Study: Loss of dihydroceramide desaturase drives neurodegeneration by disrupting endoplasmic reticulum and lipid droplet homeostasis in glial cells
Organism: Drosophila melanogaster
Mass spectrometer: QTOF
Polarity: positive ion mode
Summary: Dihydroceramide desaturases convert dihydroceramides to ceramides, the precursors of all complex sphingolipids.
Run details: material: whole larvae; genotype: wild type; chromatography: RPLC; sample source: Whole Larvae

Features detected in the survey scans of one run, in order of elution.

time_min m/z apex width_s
16.33 1572.153 1.9e3 5
16.33 1555.099 1.5e3 6
16.34 749.533 5.4e3 5
16.34 1543.604 3.1e3 6
16.34 1545.118 1.5e3 4
16.34 1152.819 1.5e3 6
16.35 1579.143 2.1e3 5
16.35 795.576 7.0e3 6
16.35 1198.355 5.3e3 5
16.35 913.686 3.9e3 8
16.35 832.507 2.2e3 7
16.35 889.664 2.0e3 7
16.35 1590.643 1.4e3 4
16.36 1590.143 4.0e3 6
16.37 843.641 8.4e3 9
16.37 771.515 4.9e3 6
16.37 797.592 2.1e3 12
16.37 982.530 1.8e3 8
16.37 868.537 1.8e3 8
16.38 874.554 1.0e4 5
16.38 864.529 3.5e3 4
16.38 866.527 1.8e3 4
16.38 687.544 1.5e3 6
16.39 891.544 5.9e3 4
16.39 942.542 4.0e3 4
16.39 994.557 2.0e3 4
16.40 611.608 4.3e3 5
16.40 801.548 3.6e3 12
16.40 1522.079 3.6e3 4
16.40 597.593 2.8e3 4
16.40 1406.021 1.6e3 6
16.41 548.445 3.7e3 5
16.41 802.554 3.2e3 10
16.42 1500.097 5.1e3 5
16.43 723.557 5.6e3 7
16.43 1042.898 3.7e3 4
16.44 123.086 1.7e3 15
16.45 519.441 4.1e3 6
16.45 287.249 3.0e3 6
16.45 1454.018 1.0e4 6
